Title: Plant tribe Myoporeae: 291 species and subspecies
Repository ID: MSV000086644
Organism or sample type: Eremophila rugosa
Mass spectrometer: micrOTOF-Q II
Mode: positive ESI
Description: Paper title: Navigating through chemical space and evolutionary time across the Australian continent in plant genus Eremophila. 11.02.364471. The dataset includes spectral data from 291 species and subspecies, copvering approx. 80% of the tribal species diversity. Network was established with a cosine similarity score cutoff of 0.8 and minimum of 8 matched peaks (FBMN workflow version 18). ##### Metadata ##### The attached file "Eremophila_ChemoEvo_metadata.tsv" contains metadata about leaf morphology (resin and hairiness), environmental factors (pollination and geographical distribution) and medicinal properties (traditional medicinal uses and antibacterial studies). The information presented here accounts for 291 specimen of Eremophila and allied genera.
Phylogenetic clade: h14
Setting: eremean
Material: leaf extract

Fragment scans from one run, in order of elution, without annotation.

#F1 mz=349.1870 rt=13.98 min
m/z 331.1844:186; 313.1786:208; 229.0847:154; 221.0806:552; 217.0867:175; 215.0728:219; 207.0686:213; 203.0693:999; 201.0508:279; 189.0561:500

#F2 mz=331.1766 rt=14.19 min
m/z 299.1601:152; 271.1698:217; 253.1579:285; 243.1391:292; 203.1081:150; 203.0697:90; 178.0954:138; 177.0907:999; 121.0667:95; 83.0111:107

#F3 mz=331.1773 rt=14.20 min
m/z 271.1690:254; 253.1595:167; 243.1350:314; 225.1275:96; 203.1033:86; 189.0884:83; 178.0951:122; 177.0908:999; 131.0839:97; 95.0864:121

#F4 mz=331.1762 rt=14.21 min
m/z 271.1682:287; 253.1555:198; 243.1410:253; 225.1274:130; 203.1038:127; 189.0915:147; 178.0940:198; 177.0907:999; 121.0651:123; 95.0857:175

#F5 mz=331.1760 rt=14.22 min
m/z 299.1695:101; 271.1699:301; 253.1558:215; 243.1364:281; 225.1288:84; 178.0947:150; 177.0919:999; 131.0828:82; 121.0689:98; 95.0844:126

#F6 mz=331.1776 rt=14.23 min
m/z 299.1637:94; 271.1696:205; 253.1575:109; 243.1382:256; 203.1030:85; 203.0766:100; 178.0950:97; 177.0910:999; 95.0853:147; 93.0700:85

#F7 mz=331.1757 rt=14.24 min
m/z 271.1711:346; 253.1559:176; 243.1374:329; 229.1129:101; 225.1270:119; 203.0739:122; 178.0937:164; 177.0922:999; 95.0850:176; 83.0123:87

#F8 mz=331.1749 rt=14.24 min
m/z 271.1718:214; 253.1612:205; 243.1407:302; 203.0694:117; 189.0867:119; 178.0972:138; 177.0918:999; 121.0647:117; 119.0854:132; 95.0869:136

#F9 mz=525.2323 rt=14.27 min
m/z 493.2019:56; 345.2094:194; 313.1767:102; 285.1772:50; 164.0431:84; 163.0394:999

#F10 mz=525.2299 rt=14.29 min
m/z 345.2057:190; 313.1790:104; 164.0418:111; 163.0394:999

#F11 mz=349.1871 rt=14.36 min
m/z 313.1880:130; 221.0822:822; 207.0617:141; 205.0868:150; 203.0709:999; 201.0553:205; 189.0555:184; 179.0333:127; 163.0401:135; 69.0727:155

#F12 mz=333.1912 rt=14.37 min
m/z 231.0985:86; 222.0791:80; 221.0824:216; 217.0890:75; 204.0709:180; 203.0712:999; 189.0521:95; 177.0934:104; 163.0383:131; 151.0744:111

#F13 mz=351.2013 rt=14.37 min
m/z 315.1926:212; 222.0807:105; 221.0800:782; 207.0656:94; 204.0744:173; 203.0701:999; 189.0544:184; 181.0499:134; 165.0575:83; 163.0381:105

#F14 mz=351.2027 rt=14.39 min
m/z 315.1959:166; 222.0844:82; 221.0816:654; 217.0857:70; 207.0656:69; 204.0734:152; 203.0706:999; 189.0542:127; 181.0487:107; 163.0392:111

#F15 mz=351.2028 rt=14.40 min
m/z 315.1956:184; 222.0853:107; 221.0816:628; 217.0862:93; 207.0648:93; 204.0754:116; 203.0708:999; 189.0541:153; 181.0498:143; 163.0385:132

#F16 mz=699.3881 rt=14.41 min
m/z 352.2239:65; 351.2183:367; 349.1956:55; 334.2134:183; 333.2061:999; 331.1877:52; 221.0813:198

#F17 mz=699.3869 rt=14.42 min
m/z 352.2235:54; 351.2165:380; 334.2106:174; 333.2067:999; 331.1893:72; 221.0799:182

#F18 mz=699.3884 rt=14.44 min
m/z 352.2195:51; 351.2169:385; 334.2097:156; 333.2059:999; 331.1902:55; 221.0808:162

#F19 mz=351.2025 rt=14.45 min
m/z 315.1961:160; 222.0843:85; 221.0808:648; 207.0645:95; 204.0742:121; 203.0706:999; 189.0555:131; 181.0502:124; 165.0551:70; 163.0397:111

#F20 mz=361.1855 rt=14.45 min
m/z 330.1841:135; 329.1745:999; 311.1686:77; 302.1869:74; 301.1799:257; 245.1185:95; 231.1018:80; 207.1017:162; 205.0917:84; 93.0703:262

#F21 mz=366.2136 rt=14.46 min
m/z 349.1973:179; 333.2035:123; 331.1853:261; 315.1964:149; 237.0764:258; 221.0823:903; 219.0638:615; 203.0705:999; 181.0517:103; 69.0717:134

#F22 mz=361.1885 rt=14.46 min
m/z 330.1801:265; 329.1744:999; 302.1787:78; 301.1807:297; 245.1144:80; 231.1068:60; 207.1019:141; 159.0851:60; 94.0735:66; 93.0708:241

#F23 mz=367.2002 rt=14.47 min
m/z 333.2051:173; 331.1898:365; 315.1967:276; 237.0754:290; 221.0818:999; 219.0636:575; 207.0628:171; 203.0713:961; 189.0576:123; 181.0503:145

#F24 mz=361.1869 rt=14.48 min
m/z 330.1770:142; 329.1747:999; 302.1826:61; 301.1800:309; 271.1306:51; 232.1058:50; 231.1032:111; 207.1028:123; 205.0833:57; 93.0697:207

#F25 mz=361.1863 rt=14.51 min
m/z 330.1751:189; 329.1761:999; 302.1782:53; 301.1797:247; 245.1165:61; 231.0986:75; 207.1003:62; 205.0845:45; 121.0621:43; 93.0697:251

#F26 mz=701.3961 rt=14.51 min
m/z 352.2200:87; 351.2157:364; 334.2094:251; 333.2064:999; 221.0808:107

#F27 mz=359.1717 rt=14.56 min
m/z 329.1731:257; 299.1595:243; 245.1168:469; 232.1083:154; 231.1004:252; 217.0870:142; 207.1031:365; 121.0632:184; 95.0481:261; 93.0699:999

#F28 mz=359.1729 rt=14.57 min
m/z 299.1614:139; 271.1355:130; 245.1153:275; 231.1026:163; 217.0846:157; 207.1031:245; 205.0856:124; 121.0642:134; 95.0475:202; 93.0698:999

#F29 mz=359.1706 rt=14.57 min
m/z 329.1748:128; 271.1321:123; 245.1185:236; 232.1068:141; 231.1036:147; 207.1024:379; 205.0839:140; 121.0660:130; 95.0479:180; 93.0696:999

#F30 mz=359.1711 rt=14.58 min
m/z 299.1653:133; 271.1295:141; 245.1207:225; 231.1028:194; 217.0851:106; 207.1011:341; 205.0829:157; 121.0646:116; 95.0481:223; 93.0700:999
